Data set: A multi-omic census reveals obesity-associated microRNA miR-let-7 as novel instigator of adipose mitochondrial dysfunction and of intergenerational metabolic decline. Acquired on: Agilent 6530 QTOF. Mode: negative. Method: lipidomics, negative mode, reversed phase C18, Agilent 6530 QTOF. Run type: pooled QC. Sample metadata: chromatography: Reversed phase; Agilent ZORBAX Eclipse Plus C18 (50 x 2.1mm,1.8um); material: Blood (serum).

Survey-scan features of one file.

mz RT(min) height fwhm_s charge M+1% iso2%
311.168 12.49 1.3e3 3 - - -
134.048 12.50 1.5e3 32 - - -
189.089 12.50 1.1e3 13 - - -
353.212 12.50 1.1e3 3 - - -
308.005 12.51 1.5e3 5 - - -
142.118 12.51 1.2e3 3 - - -
203.032 12.52 1.7e3 37 - - -
551.223 12.52 1.7e3 3 - - -
663.034 12.52 1.5e3 13 - - -
447.023 12.52 2.9e3 5 - - -
225.024 12.52 2.3e3 43 - - -
203.031 12.52 2.0e3 11 - - -
693.007 12.52 1.7e3 23 - - -
139.008 12.52 1.3e3 29 - - -
472.011 12.53 1.8e3 5 - - -
169.062 12.53 1.4e3 13 - - -
301.008 12.54 1.5e3 7 - - -
241.096 12.54 1.3e3 9 - - -
299.146 12.54 1.3e3 4 - - -
309.178 12.55 1.5e3 17 - - -
467.005 12.55 1.2e3 11 - - -
421.157 12.55 1.2e3 28 - - -
337.234 12.56 1.2e3 8 - - -
155.029 12.57 1.7e3 3 - - -
174.003 12.57 1.5e3 43 - - -
134.048 12.57 1.5e3 21 - - -
793.013 12.57 1.3e3 23 - - -
181.069 12.57 1.1e3 14 - - -
138.022 12.57 1.1e3 9 - - -
469.273 12.57 1.4e3 4 - - -
941.009 12.57 1.1e3 33 - - -
447.032 12.58 2.8e3 8 - - -
101.017 12.58 1.7e3 7 - - -
353.206 12.58 1.3e3 14 - - -
538.028 12.58 1.1e3 27 - - -
233.030 12.59 1.3e3 4 - - -
732.996 12.59 1.3e3 20 - - -
198.039 12.59 1.2e3 12 - - -
527.994 12.61 1.2e3 30 - - -
531.007 12.62 1.7e3 12 - - -
711.017 12.62 1.2e3 22 - - -
997.011 12.62 1.1e3 17 - - -
895.005 12.62 1.1e3 5 - - -
551.216 12.62 2.0e3 11 - - -
311.167 12.62 1.3e3 5 - - -
401.133 12.62 1.1e3 6 - - -
283.034 12.63 3.0e3 15 - - -
374.996 12.63 1.8e3 17 - - -
253.037 12.63 1.5e3 4 - - -
271.086 12.65 1.8e3 42 - - -
423.126 12.65 1.3e3 20 - - -
139.012 12.65 1.2e3 5 - - -
274.965 12.65 1.1e3 23 - - -
446.982 12.66 2.5e3 17 - - -
487.307 12.66 1.7e3 33 - - -
531.472 12.66 1.5e3 5 - - -
482.151 12.66 1.3e3 25 - - -
202.033 12.66 1.1e3 9 - - -
611.006 12.66 1.7e3 2 - - -
225.997 12.66 1.7e3 39 - - -
769.006 12.66 1.4e3 37 - - -
978.994 12.66 1.2e3 29 - - -
464.138 12.67 1.5e3 66 - - -
381.166 12.67 1.1e3 3 - - -
269.246 12.67 1.1e3 13 - - -
301.011 12.68 1.6e3 10 - - -
212.101 12.68 1.2e3 4 - - -
353.211 12.69 1.5e3 15 - - -
447.035 12.70 2.9e3 5 - - -
449.011 12.70 1.5e3 7 - - -
423.129 12.70 1.2e3 4 - - -
382.136 12.70 1.2e3 7 - - -
463.182 12.70 1.1e3 3 - - -
101.004 12.71 2.6e3 5 - - -
179.060 12.71 1.3e3 13 - - -
609.997 12.71 1.2e3 18 - - -
217.121 12.71 1.9e3 4 - - -
203.032 12.72 1.9e3 14 - - -
311.171 12.72 1.4e3 6 - - -
775.019 12.72 1.2e3 5 - - -
611.013 12.73 1.9e3 6 - - -
663.039 12.73 1.6e3 3 - - -
299.148 12.73 1.4e3 8 - - -
629.020 12.74 1.4e3 55 - - -
146.970 12.75 1.4e3 17 - - -
384.178 12.75 1.3e3 6 - - -
489.297 12.75 1.1e3 5 - - -
693.006 12.76 1.9e3 22 - - -
102.935 12.76 1.3e3 69 - - -
799.038 12.76 1.2e3 4 - - -
650.993 12.76 1.3e3 26 - - -
594.985 12.77 1.2e3 13 - - -
529.031 12.78 1.6e3 4 - - -
203.101 12.78 1.2e3 14 - - -
947.020 12.78 1.1e3 25 - - -
663.032 12.79 1.5e3 4 - - -
238.998 12.79 1.3e3 4 - - -
381.164 12.79 1.2e3 3 - - -
531.001 12.81 1.4e3 3 - - -
303.001 12.81 1.4e3 29 - - -
